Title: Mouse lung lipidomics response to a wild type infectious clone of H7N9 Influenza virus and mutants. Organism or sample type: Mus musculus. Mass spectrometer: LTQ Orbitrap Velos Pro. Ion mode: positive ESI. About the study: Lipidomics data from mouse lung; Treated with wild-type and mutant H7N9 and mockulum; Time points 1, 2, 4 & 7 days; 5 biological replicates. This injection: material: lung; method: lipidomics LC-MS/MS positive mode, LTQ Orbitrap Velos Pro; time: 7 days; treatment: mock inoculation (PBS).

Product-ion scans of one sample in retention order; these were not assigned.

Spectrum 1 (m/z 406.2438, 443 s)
m/z,intensidad
97.0718,102
99.1011,190
123.1046,182
149.1415,151
157.1266,154
159.1200,97
179.0560,85
185.0983,106
187.2169,195
204.0811,92
212.1707,433
219.1674,108
227.8125,142
259.2029,93
275.2598,104
276.1421,596
309.2166,95
332.3535,332
343.2502,677
346.3784,336
360.2662,176
361.2298,999
362.2505,93
363.7708,128
370.2823,100
371.2649,112
388.1911,652
389.2285,346

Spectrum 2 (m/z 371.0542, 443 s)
m/z,intensidad
111.0440,21
116.9679,141
159.0151,25
195.0357,999
268.9496,79
269.1300,32
285.0083,36
310.9967,82
329.0069,103
353.0428,29
355.0684,36
371.0538,58

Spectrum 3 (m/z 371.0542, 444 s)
m/z,intensidad
111.0429,67
129.0370,231
146.9892,301
194.9562,87
237.0697,29
241.2112,310
253.1594,27
259.1115,999
259.7497,47
269.0464,75
271.0456,36
281.0901,70
283.0730,131
294.9631,61
308.3531,43
311.0517,34
315.2854,26
325.1929,35
326.1857,63
329.0169,499
330.2101,32
353.2006,218
354.1319,66
355.0550,736

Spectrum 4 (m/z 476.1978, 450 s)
m/z,intensidad
112.9784,69
220.9940,47
301.2132,31
369.0901,258
395.2314,20
413.2311,69
431.1588,117
443.1510,46
458.1731,155
459.1262,999

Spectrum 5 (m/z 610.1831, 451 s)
m/z,intensidad
147.0652,51
149.0446,427
167.0553,102
184.0742,21
221.0838,545
225.0430,74
239.0943,267
266.9987,170
268.9785,58
281.0510,326
285.0093,999
299.0613,398
326.9645,24
339.0380,50
344.9753,160
355.0694,916
359.0262,27
400.9836,293
415.0373,62
418.9938,162
425.3262,58

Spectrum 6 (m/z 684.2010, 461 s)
m/z,intensidad
106.0939,20
147.0652,32
149.0446,314
167.0540,57
221.0837,338
223.0621,37
225.0425,342
239.0950,159
281.0504,115
285.0098,181
299.0614,139
304.9985,20
334.8620,21
341.0176,585
355.0694,554
359.0280,999
400.9844,106
418.9946,76
429.0876,318
475.0003,47
544.7227,21
574.0057,21

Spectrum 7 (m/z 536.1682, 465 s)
m/z,intensidad
147.0654,51
149.0446,588
167.0552,111
221.0838,118
223.0631,111
225.0425,44
239.0941,61
281.0508,785
299.0614,999
326.9653,77
341.0176,111
344.9758,262
355.0693,27
359.0280,143
415.0362,381

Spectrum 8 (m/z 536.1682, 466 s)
m/z,intensidad
281.0375,253
503.1119,370
517.7128,22
519.1111,999

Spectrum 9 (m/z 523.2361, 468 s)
m/z,intensidad
215.0636,78
279.3320,92
333.3147,81
355.1799,112
381.3009,100
383.0652,104
409.3416,85
427.4867,102
438.9108,113
444.2487,175
447.1587,228
449.2285,125
460.3591,177
463.2706,240
465.1275,647
467.1989,95
477.1374,80
478.1509,181
480.2578,96
485.4204,128
487.0306,108
490.3653,81
491.2896,244
500.3238,115
504.3048,491
505.3176,999
506.3539,163
507.2610,185

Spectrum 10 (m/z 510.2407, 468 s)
m/z,intensidad
313.1203,22
321.0287,25
331.1304,586
369.1825,94
377.0913,324
387.1931,701
409.1174,359
433.1535,999
447.1693,22
465.1796,655

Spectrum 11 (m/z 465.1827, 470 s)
m/z,intensidad
117.0100,62
147.0204,24
175.0150,29
179.0461,25
181.0258,50
231.0766,29
275.0677,27
283.1089,21
313.1194,44
321.0283,75
331.1304,999
347.0804,21
369.1828,163
377.0914,419
387.1931,546
409.1174,134
433.1534,919
447.1687,46
465.1817,132

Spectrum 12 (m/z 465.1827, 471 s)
m/z,intensidad
331.1409,26
377.1338,25
387.1809,681
388.0300,21
409.1000,539
433.1300,999
433.9765,25
447.4538,41
448.1526,31

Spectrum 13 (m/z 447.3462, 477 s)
m/z,intensidad
85.1109,65
99.0527,85
141.0410,245
289.0654,393
307.2049,127
353.2397,28
384.3139,42
391.1527,999
392.0491,95
401.4339,22
402.2975,36
429.3177,76
430.2050,29
431.1582,401

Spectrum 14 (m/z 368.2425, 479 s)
m/z,intensidad
85.0129,61
111.1452,57
137.1246,55
145.1425,53
147.1087,54
161.1158,64
163.0431,63
175.0019,75
189.2310,53
222.1341,48
277.2245,98
281.1144,245
287.0828,51
290.1225,50
291.2806,71
294.2993,122
305.2799,195
308.1443,230
309.3840,75
310.1404,154
322.2969,83
323.1804,757
326.1742,71
327.2955,294
333.3156,92
349.4334,696
350.3099,999
351.3472,725

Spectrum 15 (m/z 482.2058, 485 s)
m/z,intensidad
101.0756,41
123.0833,63
131.0482,42
141.1808,33
155.0415,28
195.1053,30
215.0875,28
296.7804,30
322.1625,28
341.3898,52
342.2943,65
350.2802,48
352.2970,82
365.0515,40
377.2754,47
401.3291,33
403.9231,43
408.3009,58
419.3888,266
422.2679,58
424.1232,55
425.3020,35
426.1747,67
431.2357,50
437.4030,326
450.4486,37
464.3611,347
465.2126,999

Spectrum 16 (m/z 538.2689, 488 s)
m/z,intensidad
149.0446,924
150.0432,146
151.0411,242
167.0546,206
184.0730,94
221.0844,100
223.0626,139
225.0582,96
281.0506,779
282.0514,282
283.0476,843
299.0612,873
300.0611,327
301.0584,999
328.9615,85
331.1331,72
343.0146,144
344.9739,96
345.9781,87
346.9730,303
359.0282,100
361.0259,206
387.1914,118
415.0375,92
416.0349,93
417.0342,859
433.1523,203
465.1811,132

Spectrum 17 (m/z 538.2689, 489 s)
m/z,intensidad
281.0800,68
282.0368,21
282.9900,96
465.1234,336
475.3484,35
480.1852,27
493.2572,46
505.0935,303
520.1042,107
521.1062,999

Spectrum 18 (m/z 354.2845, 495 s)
m/z,intensidad
103.0420,999
175.1033,703
267.1311,30
291.2221,36
309.2772,39
336.2571,98
337.2292,323

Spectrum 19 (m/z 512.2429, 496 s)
m/z,intensidad
100.1119,25
117.0098,70
147.0206,33
175.0149,30
184.0731,39
315.1248,27
322.0319,34
323.0351,53
331.1294,196
332.1336,410
333.1353,778
369.1819,27
370.1827,33
371.1870,122
377.0901,49
378.0945,162
379.0961,312
387.1919,79
388.1958,114
389.1982,538
410.1162,29
411.1226,78
433.1533,68
434.1565,192
435.1591,999
449.1752,54
466.1801,22
467.1848,181

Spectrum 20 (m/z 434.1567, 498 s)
m/z,intensidad
279.0340,23
320.9932,107
322.0731,46
322.9485,31
371.2752,36
377.1173,180
378.1038,161
387.3296,30
388.2413,223
389.2208,999
390.2829,912
391.1436,28
416.3420,35

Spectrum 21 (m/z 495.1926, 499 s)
m/z,intensidad
127.0153,113
175.0151,27
179.0464,105
181.0257,303
195.0414,109
209.0568,66
227.0463,56
255.1699,33
257.0566,40
283.1089,177
313.1195,586
339.1713,21
369.1824,925
383.0646,49
439.1275,999
495.1895,750

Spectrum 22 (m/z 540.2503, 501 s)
m/z,intensidad
313.1197,53
369.1826,167
439.1277,387
495.1898,999

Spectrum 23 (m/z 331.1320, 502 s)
m/z,intensidad
98.9842,33
101.0598,84
175.0154,976
181.0259,26
227.0467,85
231.0779,245
275.0679,250
331.1305,999

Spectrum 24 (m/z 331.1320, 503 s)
m/z,intensidad
83.0254,84
101.1060,39
174.9477,578
180.9756,64
226.9875,79
230.9901,440
252.9080,132
255.0089,75
270.1787,25
271.2785,54
274.9912,999
301.0988,29
313.1504,124

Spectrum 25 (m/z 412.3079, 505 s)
m/z,intensidad
95.0457,122
103.1047,80
107.0606,55
109.0640,108
121.1060,139
135.0851,168
143.8929,93
145.0379,245
149.1220,51
175.1395,57
191.1741,674
205.2002,58
209.1351,321
213.1498,79
215.1538,212
233.1988,179
251.1927,207
309.3455,57
335.3554,172
349.2865,219
350.0165,60
353.3026,291
367.2043,999
370.2034,102
377.2519,61
380.2577,44
394.2574,443
395.2699,250

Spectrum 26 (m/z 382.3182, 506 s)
m/z,intensidad
103.0469,999
157.1255,21
175.0907,593
270.2753,25
300.0951,23
319.2865,44
322.1693,23
323.3322,23
337.3270,285
339.1124,26
350.0916,22
364.3193,193
365.3167,109

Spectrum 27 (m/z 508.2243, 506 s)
m/z,intensidad
121.1003,37
122.0811,170
155.0103,45
170.0559,29
171.1726,26
179.7802,28
184.0732,49
195.1821,30
222.7855,29
225.8193,31
253.9487,25
287.9880,25
323.9821,29
344.6612,31
351.0347,47
400.8682,28
407.1017,999
433.1540,36
463.1632,468
508.2223,30

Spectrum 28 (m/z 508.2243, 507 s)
m/z,intensidad
122.0706,161
371.1642,29
395.3941,22
406.7354,26
411.0037,22
420.4475,22
421.2940,139
427.1501,23
444.3800,20
445.3401,61
461.2515,21
463.1797,999
464.0754,24
465.1395,87
472.2774,32
489.5393,45
490.3857,91
491.3515,78
502.7379,21

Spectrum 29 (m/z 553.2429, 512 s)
m/z,intensidad
194.9989,59
221.0593,24
222.1363,59
223.1424,56
223.9990,21
297.0911,23
372.0674,113
394.3309,26
423.3195,33
439.2754,21
444.9754,33
446.1644,80
455.4331,31
461.1353,25
465.1911,158
466.2664,42
471.0537,29
490.5428,29
495.2024,999
496.6666,41
497.2781,44
508.1908,93
508.9913,24
518.4269,30
519.2075,28
521.2789,28
535.1888,227
536.2321,407

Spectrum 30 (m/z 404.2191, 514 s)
m/z,intensidad
95.0905,76
137.0368,68
155.0370,71
156.9889,142
169.0583,115
203.1978,83
223.1131,99
241.2581,78
256.1114,75
267.2252,146
274.1246,68
285.1952,75
299.1943,81
301.1971,139
307.1798,73
319.3009,104
323.2092,180
325.1722,113
330.2515,155
341.1614,999
344.2804,172
348.2232,170
359.0559,725
362.0606,102
369.1816,122
371.1708,78
386.1882,540
387.2073,610
